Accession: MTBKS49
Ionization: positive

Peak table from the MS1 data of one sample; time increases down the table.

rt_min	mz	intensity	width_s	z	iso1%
1.86	289.973	9.2e1	12	-	-
1.87	186.976	1.1e2	4	-	-
1.87	166.074	5.2e1	4	-	-
1.87	328.124	4.8e1	4	-	-
1.92	182.960	7.1e1	7	-	-
1.93	130.966	4.4e1	7	-	-
1.94	125.963	4.3e1	6	-	-
1.95	210.060	8.1e1	5	-	-
1.95	241.150	5.3e1	5	-	-
1.96	160.077	7.8e1	4	-	-
1.96	192.050	7.5e1	4	-	-
1.96	505.988	7.0e1	3	-	-
1.96	372.106	6.2e1	5	-	-
1.96	425.019	5.6e1	3	-	-
1.98	383.842	4.7e1	4	-	-
2.00	139.986	7.2e1	11	-	-
2.01	182.961	7.2e1	9	-	-
2.01	142.990	6.2e1	13	-	-
2.02	133.975	4.1e1	23	-	-
2.03	186.952	6.5e1	11	-	-
2.04	140.032	9.6e1	4	-	-
2.05	383.834	4.2e1	18	-	-
2.06	382.832	4.4e1	4	-	-
2.06	137.963	5.0e1	26	-	-
2.08	380.839	5.0e1	17	-	-
2.08	140.953	4.9e1	5	-	-
2.09	147.932	4.8e1	6	-	-
2.09	100.011	4.3e1	11	-	-
2.11	180.084	1.3e2	3	1	11
2.11	297.080	5.1e1	8	-	-
2.12	342.133	1.2e2	4	-	-
2.13	212.929	4.2e1	5	-	-
2.14	240.926	1.3e2	6	-	-
2.14	124.037	4.2e1	3	-	-
2.15	284.955	1.2e2	7	-	-
2.15	481.921	7.8e1	5	-	-
2.15	450.041	6.9e1	5	-	-
2.15	366.956	5.4e1	5	-	-
2.16	241.930	1.7e2	7	-	-
2.16	247.925	1.6e2	6	-	-
2.16	286.931	1.6e2	6	-	-
2.16	374.897	1.6e2	6	-	-
2.16	479.924	1.2e2	5	-	-
2.16	472.927	1.2e2	3	-	-
2.16	331.926	1.1e2	5	-	-
2.16	231.474	7.4e1	5	-	-
2.16	399.924	6.1e1	5	-	-
2.16	283.001	5.6e1	5	-	-
2.16	235.000	5.3e1	4	-	-
2.16	311.960	5.3e1	5	-	-
2.16	290.925	4.5e1	3	-	-
2.16	239.463	1.8e2	4	-	-
2.16	342.919	1.7e2	5	-	-
2.16	241.460	1.4e2	5	-	-
2.16	372.900	1.3e2	5	-	-
2.16	163.989	1.3e2	6	-	-
2.16	310.960	1.3e2	5	-	-
2.16	383.925	1.2e2	5	-	-
2.16	388.919	1.1e2	3	-	-
2.16	403.913	1.1e2	5	-	-
2.16	142.769	1.0e2	4	-	-
2.16	376.898	1.0e2	5	-	-
2.16	142.867	1.0e2	4	-	-
2.16	423.934	7.5e1	5	-	-
2.16	238.955	6.9e1	5	-	-
2.16	143.110	6.3e1	4	-	-
2.16	283.006	6.3e1	5	-	-
2.16	142.523	5.1e1	3	-	-
2.16	168.964	4.7e1	5	-	-
2.17	374.902	1.5e2	4	-	-
2.17	336.922	1.5e2	5	1	21
2.17	197.927	1.3e2	6	-	-
2.17	215.461	1.0e2	4	-	-
2.17	289.014	1.0e2	3	-	-
2.17	335.916	8.9e1	5	-	-
2.17	379.923	7.0e1	5	-	-
2.17	287.895	6.4e1	6	-	-
2.17	170.961	6.4e1	5	-	-
2.17	282.935	6.1e1	5	-	-
2.17	515.896	5.6e1	5	-	-
2.17	507.958	4.8e1	4	-	-
2.17	285.893	4.6e1	4	-	-
2.17	454.932	4.3e1	4	-	-
2.17	223.489	4.2e1	4	-	-
2.18	169.964	1.2e2	5	-	-
2.18	199.925	7.0e1	6	-	-
2.18	246.928	5.3e1	3	-	-
2.19	321.041	1.5e2	4	-	-
2.19	147.950	9.7e1	7	-	-
2.19	323.038	6.4e1	3	-	-
2.21	254.157	1.2e2	5	-	-
2.21	382.833	4.4e1	9	-	-
2.22	176.967	4.1e1	4	-	-
2.26	140.993	1.2e2	55	-	-
2.26	137.962	5.2e1	6	-	-
2.27	286.132	6.6e1	3	-	-
2.29	186.967	1.4e2	6	-	-
2.30	125.964	5.2e1	15	-	-
2.30	386.830	4.2e1	9	-	-
2.32	147.933	6.3e1	10	-	-
2.32	380.836	5.5e1	10	-	-
2.32	149.932	5.0e1	15	-	-
2.33	247.985	6.6e1	6	-	-
2.33	206.064	5.0e1	3	-	-
2.33	209.041	8.7e1	3	-	-
2.33	521.997	8.1e1	5	-	-
2.35	210.070	1.1e2	3	-	-
2.35	305.119	8.8e1	3	-	-
2.36	321.091	1.2e2	4	-	-
2.36	305.112	9.2e1	4	-	-
2.36	192.999	7.8e1	4	-	-
2.36	189.989	4.5e1	3	-	-
2.38	140.951	7.3e1	12	-	-
2.39	297.077	5.0e1	38	-	-
2.40	355.049	8.8e1	4	-	-
2.40	275.104	5.1e1	4	-	-
2.41	306.036	4.6e1	4	-	-
2.42	138.978	8.6e1	14	-	-
2.43	178.989	4.6e1	20	-	-
2.45	382.830	4.3e1	4	-	-
2.47	380.831	4.3e1	4	-	-
2.49	167.088	1.5e2	4	-	-
2.49	196.057	1.1e2	4	-	-
2.49	394.192	5.0e1	4	-	-
2.49	240.421	4.4e1	2	-	-
2.52	177.051	4.5e1	12	-	-
2.53	142.990	1.8e2	4	-	-
2.53	463.956	6.0e1	3	-	-
2.53	206.000	5.2e1	3	-	-
2.55	130.966	5.4e1	26	-	-
2.55	186.966	1.7e2	22	-	-
2.55	125.965	5.6e1	10	-	-
2.55	382.831	5.2e1	4	-	-
2.58	217.101	4.9e1	5	-	-
2.58	383.839	4.6e1	7	-	-
2.60	256.042	1.0e2	2	-	-
2.62	154.966	8.6e1	51	-	-
2.64	384.836	4.3e1	6	-	-
2.65	147.937	5.7e1	4	-	-
2.66	111.017	5.0e1	19	-	-
2.66	383.834	4.5e1	8	-	-
2.66	433.121	1.5e2	2	-	-
2.67	186.980	8.2e1	5	-	-
2.67	139.986	7.8e1	29	-	-
2.68	125.964	5.5e1	26	-	-
2.68	142.987	5.3e1	5	-	-
2.69	206.041	1.3e2	4	-	-
2.69	279.128	4.9e1	4	-	-
2.71	382.837	4.8e1	15	-	-
2.71	140.951	8.3e1	27	-	-
2.71	149.931	5.9e1	32	-	-
2.72	113.963	1.2e2	50	-	-
2.72	147.933	8.2e1	15	-	-
2.73	130.966	5.1e1	18	-	-
2.73	380.837	4.7e1	22	-	-
2.75	138.978	9.6e1	34	-	-
2.79	319.123	1.8e2	2	-	-
2.79	534.014	1.8e2	4	1	25
2.79	294.008	1.6e2	4	-	-
2.79	456.059	1.3e2	4	1	21
2.79	453.053	1.2e2	4	1	30
2.79	355.111	8.7e1	3	-	-
2.79	725.117	4.8e1	4	-	-
2.79	221.086	4.4e1	5	-	-
2.80	540.008	8.4e1	4	-	-
2.82	382.832	4.3e1	17	-	-
2.82	182.959	5.8e1	4	-	-
2.83	139.986	7.2e1	17	-	-
2.85	191.020	1.4e2	3	-	-
2.85	350.060	1.3e2	3	-	-
2.85	135.100	9.7e1	3	-	-
2.85	193.015	5.2e1	3	-	-
2.86	135.101	1.0e2	4	-	-
2.86	314.176	9.7e1	2	-	-
2.86	351.064	8.0e1	3	-	-
2.88	158.960	1.7e2	51	-	-
2.88	117.959	1.5e2	50	-	-
2.88	149.933	4.7e1	7	-	-
2.91	289.988	1.4e2	5	-	-
2.91	159.968	6.8e1	5	-	-
2.91	177.052	4.9e1	12	-	-
2.92	157.974	9.8e1	4	-	-
2.92	284.989	9.2e1	3	-	-
2.92	244.975	6.3e1	4	-	-
2.92	213.035	5.4e1	2	-	-
2.92	322.018	4.5e1	4	-	-
2.92	280.993	4.4e1	4	-	-
2.92	242.987	4.4e1	4	-	-
2.93	248.969	9.8e1	4	-	-
2.93	182.961	6.7e1	8	-	-
2.94	142.991	4.1e1	6	-	-
2.95	239.147	5.6e1	3	-	-
2.96	141.957	1.4e2	7	-	-
2.96	147.936	6.5e1	7	-	-
2.96	261.129	6.1e1	2	-	-
2.96	137.963	5.8e1	45	-	-
2.96	382.840	4.4e1	6	-	-
2.97	140.990	1.1e2	5	-	-
2.99	114.960	5.8e1	2	-	-
2.99	101.506	5.1e1	14	-	-
2.99	140.952	7.7e1	9	-	-
2.99	128.950	6.8e1	49	-	-
3.02	398.017	1.5e2	6	-	-
3.02	400.009	7.8e1	4	-	-
3.02	712.938	5.9e1	4	-	-
3.02	631.871	4.9e1	4	-	-
3.02	625.865	4.3e1	7	-	-
3.03	916.059	6.8e1	6	-	-
3.03	316.937	5.5e1	5	-	-
3.03	926.972	5.1e1	4	-	-
3.03	315.922	4.6e1	7	-	-
3.03	795.890	4.3e1	5	-	-
3.04	899.030	1.6e2	5	1	43
3.04	579.055	1.0e2	4	-	-
3.04	476.967	9.0e1	4	-	-
3.04	483.957	6.7e1	3	-	-
3.04	415.009	6.6e1	3	-	-
3.04	196.044	6.3e1	6	-	-
3.04	918.047	6.1e1	3	1	50
3.04	638.025	4.4e1	3	-	-
3.04	577.061	1.7e2	4	-	-
3.04	114.036	1.4e2	4	-	-
3.04	763.151	1.4e2	3	1	25
3.04	769.969	1.4e2	4	1	30
3.04	474.965	1.3e2	4	-	-
3.04	509.946	1.1e2	3	1	28
3.04	1377.994	9.9e1	4	1	52
3.04	1375.994	8.7e1	4	1	47
3.04	516.973	8.5e1	6	-	-
3.04	538.116	8.1e1	3	-	-
3.04	690.009	7.7e1	6	-	-
3.04	1052.913	7.5e1	4	-	-
3.04	392.143	7.3e1	3	-	-
3.04	792.891	7.1e1	4	-	-
3.04	819.077	7.1e1	4	-	-
3.04	1093.042	7.0e1	3	-	-
3.04	1054.910	7.0e1	4	-	-
3.04	714.928	6.3e1	4	-	-
3.04	447.978	5.0e1	5	-	-
3.04	236.944	4.8e1	6	-	-
3.04	1240.108	4.5e1	2	-	-
3.04	716.933	4.4e1	5	-	-
3.05	374.070	1.8e2	4	-	-
3.05	451.966	7.4e1	5	-	-
3.05	794.895	6.6e1	4	-	-
3.05	445.985	6.1e1	4	-	-
3.05	482.970	5.9e1	5	-	-
3.05	448.968	5.8e1	4	-	-
3.05	483.964	5.5e1	6	-	-
3.05	146.061	5.5e1	8	-	-
3.05	903.016	4.2e1	3	-	-
3.06	330.209	8.6e1	3	-	-
3.06	623.862	4.5e1	7	-	-
3.07	250.144	8.2e1	3	-	-
3.07	145.047	5.6e1	6	-	-
3.08	800.115	1.5e2	2	-	-
3.08	818.104	6.9e1	2	-	-
3.08	378.200	4.3e1	2	-	-
3.09	381.062	1.3e2	4	-	-
3.09	191.030	6.7e1	2	-	-
3.09	383.059	6.4e1	2	-	-
3.09	363.096	5.6e1	4	-	-
3.10	493.968	6.9e1	8	-	-
3.12	425.043	7.9e1	4	-	-
3.13	388.995	9.8e1	3	1	22
3.13	384.017	7.2e1	5	-	-
3.13	382.018	5.2e1	4	-	-
3.13	427.041	4.4e1	3	-	-
3.14	485.143	5.8e1	3	-	-
3.14	177.052	4.2e1	2	-	-
3.15	191.031	9.2e1	2	-	-
3.15	139.987	8.1e1	6	-	-
3.15	413.135	1.0e2	3	-	-
3.16	154.965	7.0e1	15	-	-
3.18	307.163	1.1e2	4	-	-
3.18	140.993	1.0e2	12	-	-
3.19	422.132	7.5e1	3	-	-
3.19	100.010	6.6e1	15	-	-
3.19	101.008	4.7e1	11	-	-
3.20	141.958	1.2e2	13	-	-
3.20	113.963	1.1e2	15	-	-
3.20	145.953	1.1e2	14	1	13
3.20	114.959	5.1e1	10	-	-
3.20	125.966	5.0e1	10	-	-
3.20	101.506	5.2e1	14	-	-
3.20	178.988	4.5e1	9	-	-
3.21	147.934	6.4e1	12	-	-
3.21	333.137	5.3e1	4	-	-
3.22	186.967	1.3e2	6	-	-
3.22	142.988	4.2e1	8	-	-
3.23	138.978	9.2e1	14	-	-
3.23	101.965	7.4e1	14	-	-
3.24	139.986	7.2e1	6	-	-
3.24	182.961	6.4e1	7	-	-
3.24	125.963	5.0e1	7	-	-
3.24	133.974	4.7e1	14	-	-
3.25	117.959	1.5e2	14	-	-
3.25	140.951	8.5e1	14	-	-
3.26	184.983	1.7e2	14	-	-
3.26	158.960	1.6e2	15	-	-
3.26	137.963	5.1e1	14	-	-
3.28	176.968	7.1e1	5	-	-
3.31	310.019	1.6e2	5	1	19
3.31	379.982	1.3e2	4	1	22
3.31	559.121	1.3e2	2	1	38
3.31	218.117	1.2e2	5	-	-
3.31	377.984	1.0e2	2	-	-
3.31	1594.183	7.5e1	3	-	-
3.31	723.173	7.3e1	3	-	-
3.31	1592.178	6.0e1	2	-	-
3.31	749.144	6.0e1	3	-	-
3.31	796.073	5.7e1	3	-	-
3.31	797.577	4.8e1	3	-	-
3.31	762.064	4.8e1	3	-	-
3.31	235.537	4.5e1	5	-	-
3.31	114.087	4.2e1	5	-	-
3.31	185.119	1.7e2	3	-	-
3.31	801.129	1.6e2	3	-	-
3.31	1041.134	1.5e2	2	1	69
3.31	721.173	1.3e2	3	-	-
3.31	1040.131	1.2e2	3	-	-
3.31	803.123	1.1e2	3	-	-
3.31	712.077	1.1e2	4	-	-
3.31	1538.244	9.9e1	2	-	-
3.31	138.127	9.4e1	4	-	-
3.31	967.180	8.9e1	3	-	-
3.31	376.983	7.3e1	4	-	-
3.31	375.982	6.3e1	5	-	-
3.31	378.986	5.9e1	4	-	-
3.31	1035.143	5.9e1	3	-	-
3.31	573.154	5.8e1	3	-	-
3.31	1037.141	5.5e1	2	-	-
3.31	1169.021	5.0e1	4	-	-
3.32	623.168	1.2e2	3	-	-
3.32	202.468	1.1e2	2	-	-
3.32	436.138	8.1e1	2	1	21
3.32	960.170	7.1e1	3	-	-
3.32	714.075	7.0e1	4	1	34
3.32	452.109	6.8e1	3	-	-
3.32	306.020	5.9e1	6	-	-
3.32	463.072	5.7e1	4	-	-
3.32	136.111	5.5e1	3	-	-
3.32	495.108	5.0e1	3	-	-
3.32	235.535	4.5e1	4	-	-
3.32	514.071	4.5e1	3	-	-
3.32	1173.017	4.2e1	2	-	-
3.33	918.135	9.0e1	4	1	43
3.33	1002.085	8.0e1	3	-	-
3.33	516.075	7.2e1	3	-	-
3.34	368.097	4.9e1	3	-	-
3.35	508.974	8.1e1	5	-	-
3.35	422.019	8.1e1	3	-	-
3.35	546.016	7.4e1	5	1	41
3.35	352.083	5.4e1	4	-	-
3.35	667.035	5.1e1	3	-	-
3.35	304.003	5.0e1	3	-	-
3.35	401.099	4.2e1	4	-	-
3.36	353.999	5.1e1	4	-	-
3.36	425.023	4.4e1	4	-	-
3.38	125.962	4.7e1	3	-	-
3.39	154.965	6.1e1	4	-	-
3.39	182.961	5.0e1	4	-	-
3.39	142.990	4.2e1	5	-	-
3.40	140.950	7.8e1	5	-	-
3.43	141.958	1.3e2	8	-	-
3.46	158.959	1.6e2	25	-	-
3.47	145.954	1.0e2	8	-	-
3.47	139.987	6.7e1	8	-	-
3.48	457.105	5.2e1	4	-	-
3.48	387.189	4.6e1	3	-	-
3.48	142.987	4.5e1	6	-	-
3.49	366.162	5.8e1	4	-	-
3.49	128.950	5.3e1	87	-	-
3.50	757.210	1.3e2	3	1	32
3.50	113.963	1.2e2	88	-	-
3.51	149.932	5.0e1	18	-	-
3.52	117.959	1.7e2	87	-	-
3.53	140.993	9.5e1	32	-	-
3.53	130.966	5.1e1	14	-	-
3.54	114.960	5.8e1	18	-	-
3.55	130.157	7.3e1	3	-	-
3.55	297.080	4.4e1	22	-	-
3.57	142.990	4.3e1	11	-	-
3.58	145.953	1.1e2	44	1	12
3.58	139.986	7.2e1	13	-	-
3.59	125.964	5.5e1	13	-	-
3.63	101.965	9.0e1	30	-	-
3.63	142.987	4.4e1	8	-	-
3.64	229.153	5.7e1	3	-	-
3.67	845.132	9.8e1	3	1	43
3.67	125.961	4.9e1	7	-	-
3.68	795.136	1.7e2	4	-	-
3.68	887.269	1.6e2	2	-	-
3.68	653.076	1.4e2	4	-	-
3.68	836.135	1.3e2	3	1	57
3.68	1536.340	1.2e2	3	-	-
3.68	648.066	1.2e2	4	-	-
3.68	422.130	1.1e2	3	1	29
3.68	796.128	1.0e2	3	-	-
3.68	747.223	8.8e1	3	-	-
